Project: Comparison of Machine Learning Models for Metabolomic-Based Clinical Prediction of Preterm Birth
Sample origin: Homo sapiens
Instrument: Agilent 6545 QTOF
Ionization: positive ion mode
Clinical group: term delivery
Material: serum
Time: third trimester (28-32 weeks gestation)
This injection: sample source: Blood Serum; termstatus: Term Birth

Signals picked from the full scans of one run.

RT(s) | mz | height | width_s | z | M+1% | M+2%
107 | 97.991 | 2.4e3 | 6 | - | - | -
107 | 190.045 | 2.0e3 | 7 | - | - | -
107 | 253.066 | 1.4e3 | 6 | - | - | -
107 | 143.001 | 1.0e3 | 6 | - | - | -
107 | 217.038 | 9.6e2 | 6 | - | - | -
107 | 262.013 | 8.1e2 | 5 | - | - | -
107 | 135.101 | 7.8e2 | 5 | - | - | -
107 | 288.074 | 7.2e2 | 5 | - | - | -
107 | 269.030 | 4.3e3 | 4 | 1 | 10 | -
107 | 247.048 | 3.7e3 | 5 | 1 | 10 | -
107 | 166.017 | 3.2e3 | 5 | - | - | -
107 | 184.027 | 2.7e3 | 6 | - | - | -
107 | 293.053 | 1.9e3 | 5 | - | - | -
107 | 69.033 | 1.8e3 | 6 | - | - | -
107 | 56.964 | 1.6e3 | 7 | - | - | -
107 | 351.095 | 1.0e3 | 4 | - | - | -
107 | 327.094 | 1.0e3 | 8 | - | - | -
107 | 233.059 | 9.0e2 | 5 | - | - | -
107 | 521.087 | 9.0e2 | 4 | - | - | -
107 | 320.025 | 7.8e2 | 7 | - | - | -
107 | 241.026 | 7.7e2 | 5 | - | - | -
108 | 361.077 | 2.8e3 | 6 | 1 | 15 | -
108 | 193.997 | 2.0e3 | 37 | - | - | -
108 | 164.920 | 1.1e3 | 5 | - | - | -
108 | 225.054 | 7.3e2 | 5 | - | - | -
108 | 227.052 | 2.1e3 | 12 | - | - | -
108 | 303.035 | 1.0e3 | 10 | - | - | -
109 | 216.132 | 7.7e2 | 4 | - | - | -
110 | 299.106 | 1.5e3 | 5 | - | - | -
110 | 236.050 | 1.0e3 | 9 | - | - | -
110 | 293.089 | 3.7e3 | 5 | 1 | 13 | -
110 | 190.107 | 9.1e2 | 9 | - | - | -
110 | 252.038 | 1.4e3 | 6 | - | - | -
110 | 89.059 | 1.1e3 | 7 | - | - | -
111 | 141.049 | 1.6e3 | 6 | - | - | -
111 | 233.099 | 8.6e2 | 8 | - | - | -
111 | 189.051 | 1.7e3 | 6 | - | - | -
111 | 168.122 | 1.3e3 | 8 | - | - | -
111 | 284.111 | 1.5e3 | 17 | - | - | -
112 | 255.083 | 3.4e3 | 10 | - | - | -
112 | 297.091 | 1.3e3 | 5 | - | - | -
113 | 291.073 | 6.9e2 | 6 | - | - | -
113 | 143.067 | 4.1e3 | 6 | - | - | -
114 | 176.127 | 8.3e2 | 6 | - | - | -
114 | 157.046 | 8.4e2 | 7 | - | - | -
114 | 259.078 | 5.0e3 | 6 | 1 | 12 | -
114 | 119.089 | 1.1e3 | 9 | - | - | -
115 | 293.146 | 1.8e3 | 6 | - | - | -
115 | 275.109 | 3.7e3 | 9 | 1 | 13 | -
115 | 137.998 | 1.7e3 | 6 | - | - | -
115 | 124.544 | 9.2e2 | 10 | - | - | -
115 | 220.057 | 7.0e2 | 5 | - | - | -
115 | 210.073 | 1.4e3 | 7 | - | - | -
115 | 189.123 | 9.4e2 | 6 | - | - | -
115 | 149.037 | 7.4e2 | 5 | - | - | -
116 | 235.034 | 1.4e3 | 4 | - | - | -
116 | 202.038 | 6.7e2 | 11 | - | - | -
116 | 223.105 | 5.1e3 | 6 | 1 | 10 | -
116 | 171.020 | 4.1e3 | 6 | - | - | -
116 | 196.094 | 1.3e3 | 6 | - | - | -
116 | 202.107 | 1.1e3 | 5 | - | - | -
117 | 99.033 | 7.3e2 | 10 | - | - | -
117 | 184.058 | 2.0e3 | 8 | - | - | -
117 | 303.103 | 6.9e2 | 22 | - | - | -
117 | 184.094 | 1.5e3 | 10 | - | - | -
118 | 181.057 | 9.6e2 | 7 | - | - | -
118 | 87.924 | 7.1e2 | 56 | - | - | -
119 | 167.031 | 4.1e3 | 7 | 1 | 9 | -
119 | 100.075 | 3.1e3 | 9 | - | - | -
119 | 90.091 | 2.3e3 | 10 | - | - | -
119 | 113.523 | 1.8e3 | 7 | - | - | -
119 | 167.002 | 1.0e3 | 8 | - | - | -
119 | 139.033 | 2.9e3 | 7 | - | - | -
119 | 204.123 | 1.8e3 | 8 | - | - | -
119 | 277.058 | 1.1e3 | 8 | - | - | -
119 | 172.133 | 3.9e3 | 5 | - | - | -
119 | 162.057 | 1.0e3 | 5 | - | - | -
120 | 273.093 | 1.4e3 | 13 | - | - | -
120 | 182.079 | 1.2e3 | 9 | - | - | -
120 | 145.035 | 1.1e3 | 38 | - | - | -
120 | 235.136 | 1.1e3 | 13 | - | - | -
120 | 93.010 | 8.5e2 | 8 | - | - | -
121 | 183.062 | 1.5e3 | 8 | - | - | -
121 | 223.082 | 1.5e3 | 8 | - | - | -
121 | 247.072 | 9.6e2 | 5 | - | - | -
121 | 190.144 | 8.0e2 | 9 | - | - | -
121 | 418.191 | 1.8e3 | 7 | - | - | -
122 | 159.529 | 1.1e3 | 7 | - | - | -
123 | 253.117 | 1.7e3 | 7 | - | - | -
123 | 261.058 | 9.9e2 | 7 | - | - | -
123 | 262.127 | 8.7e2 | 11 | - | - | -
123 | 185.040 | 7.6e2 | 6 | - | - | -
123 | 162.091 | 7.5e2 | 7 | - | - | -
123 | 239.076 | 3.4e3 | 7 | - | - | -
124 | 83.085 | 2.1e3 | 5 | - | - | -
125 | 188.128 | 1.2e3 | 10 | - | - | -
126 | 159.065 | 1.1e3 | 7 | - | - | -
126 | 221.039 | 6.7e2 | 10 | - | - | -
127 | 122.096 | 2.0e3 | 12 | - | - | -
127 | 122.964 | 1.6e3 | 156 | - | - | -
127 | 180.062 | 9.7e2 | 7 | - | - | -
128 | 141.958 | 5.3e3 | 103 | - | - | -
128 | 198.073 | 2.8e3 | 6 | - | - | -
129 | 164.067 | 9.2e2 | 5 | - | - | -
129 | 164.107 | 6.8e2 | 8 | - | - | -
130 | 187.094 | 2.0e3 | 7 | - | - | -
130 | 191.079 | 1.8e3 | 8 | - | - | -
131 | 163.033 | 7.0e2 | 7 | - | - | -
131 | 197.078 | 9.0e2 | 11 | - | - | -
131 | 101.059 | 1.4e3 | 6 | - | - | -
131 | 210.073 | 9.2e2 | 9 | - | - | -
132 | 289.124 | 1.8e3 | 17 | 1 | 16 | -
132 | 245.149 | 8.7e2 | 21 | - | - | -
132 | 171.062 | 4.7e3 | 11 | 1 | 7 | -
132 | 139.036 | 3.9e3 | 7 | - | - | -
132 | 227.052 | 3.3e3 | 6 | 1 | 10 | -
132 | 166.047 | 8.7e2 | 13 | - | - | -
132 | 305.120 | 7.0e2 | 13 | - | - | -
132 | 99.044 | 5.3e3 | 6 | - | - | -
132 | 210.112 | 1.0e3 | 11 | - | - | -
133 | 162.022 | 1.2e3 | 6 | - | - | -
133 | 212.000 | 1.1e3 | 6 | - | - | -
133 | 186.073 | 6.9e2 | 8 | - | - | -
133 | 124.028 | 4.4e3 | 7 | - | - | -
133 | 247.048 | 3.4e3 | 7 | 1 | 9 | -
133 | 179.029 | 7.3e2 | 8 | - | - | -
133 | 98.518 | 2.1e3 | 6 | - | - | -
133 | 189.102 | 1.7e3 | 8 | - | - | -
134 | 299.047 | 2.6e3 | 4 | 1 | 11 | -
134 | 277.065 | 1.9e3 | 4 | - | - | -
134 | 136.028 | 1.4e3 | 5 | - | - | -
135 | 201.007 | 6.9e2 | 8 | - | - | -
135 | 157.046 | 4.6e3 | 7 | - | - | -
135 | 261.093 | 1.2e3 | 8 | - | - | -
135 | 240.083 | 1.1e3 | 9 | - | - | -
135 | 120.042 | 6.7e2 | 6 | - | - | -
135 | 204.123 | 2.0e3 | 7 | - | - | -
136 | 158.117 | 7.0e2 | 6 | - | - | -
137 | 90.008 | 7.7e2 | 38 | - | - | -
139 | 143.068 | 4.4e3 | 6 | - | - | -
139 | 152.068 | 1.6e3 | 15 | - | - | -
139 | 247.128 | 9.7e2 | 7 | - | - | -
140 | 61.007 | 1.1e3 | 32 | - | - | -
140 | 204.092 | 7.3e2 | 9 | - | - | -
141 | 84.960 | 2.9e3 | 186 | - | - | -
142 | 149.020 | 2.9e3 | 7 | - | - | -
143 | 127.038 | 1.4e3 | 7 | - | - | -
144 | 228.085 | 1.1e3 | 9 | - | - | -
144 | 211.094 | 9.0e2 | 9 | - | - | -
145 | 157.096 | 4.5e3 | 4 | - | - | -
145 | 242.099 | 1.6e3 | 10 | - | - | -
145 | 229.104 | 9.1e2 | 15 | - | - | -
145 | 111.091 | 2.6e3 | 5 | - | - | -
145 | 182.985 | 1.2e3 | 97 | - | - | -
146 | 188.127 | 1.1e3 | 13 | - | - | -
146 | 195.082 | 3.2e3 | 19 | - | - | -
146 | 158.087 | 7.1e2 | 6 | - | - | -
147 | 136.075 | 1.1e3 | 6 | - | - | -
148 | 163.034 | 2.2e3 | 6 | - | - | -
148 | 202.143 | 1.9e3 | 7 | - | - | -
148 | 235.136 | 1.7e3 | 11 | - | - | -
149 | 169.047 | 3.8e3 | 10 | 1 | 10 | -
149 | 192.065 | 1.2e3 | 8 | - | - | -
149 | 138.091 | 3.0e3 | 6 | - | - | -
150 | 223.082 | 1.2e3 | 8 | - | - | -
150 | 126.054 | 6.7e2 | 7 | - | - | -
151 | 275.109 | 2.8e3 | 22 | - | - | -
151 | 226.105 | 8.6e2 | 7 | - | - | -
151 | 211.106 | 8.5e2 | 9 | - | - | -
152 | 188.068 | 4.4e3 | 6 | - | - | -
152 | 283.164 | 8.9e2 | 9 | - | - | -
152 | 355.167 | 8.4e2 | 5 | - | - | -
152 | 148.075 | 7.8e2 | 5 | - | - | -
152 | 287.109 | 7.4e2 | 10 | - | - | -
153 | 77.038 | 3.7e3 | 6 | - | - | -
153 | 243.083 | 2.9e3 | 10 | - | - | -
153 | 167.067 | 2.0e3 | 11 | - | - | -
153 | 172.096 | 1.3e3 | 12 | - | - | -
153 | 105.070 | 1.1e3 | 7 | - | - | -
153 | 191.079 | 7.8e2 | 8 | - | - | -
153 | 102.046 | 2.2e3 | 7 | - | - | -
153 | 119.073 | 1.3e3 | 7 | - | - | -
153 | 250.038 | 1.2e3 | 6 | - | - | -
153 | 149.060 | 4.9e3 | 6 | 1 | 12 | -
153 | 107.049 | 4.8e3 | 7 | - | - | -
153 | 118.065 | 1.3e3 | 7 | - | - | -
153 | 257.098 | 8.2e2 | 11 | - | - | -
154 | 91.054 | 4.0e3 | 7 | 1 | 9 | -
154 | 210.049 | 2.6e3 | 7 | - | - | -
154 | 93.070 | 1.9e3 | 7 | - | - | -
154 | 282.118 | 1.7e3 | 5 | - | - | -
154 | 225.123 | 7.5e2 | 12 | - | - | -
154 | 279.130 | 6.7e2 | 7 | - | - | -
154 | 175.107 | 1.5e3 | 9 | - | - | -
156 | 185.078 | 4.8e3 | 12 | - | - | -
156 | 328.138 | 2.2e3 | 16 | - | - | -
156 | 92.535 | 2.1e3 | 5 | - | - | -
156 | 87.080 | 1.7e3 | 5 | - | - | -
156 | 189.043 | 4.3e3 | 5 | - | - | -
156 | 118.046 | 1.9e3 | 6 | - | - | -
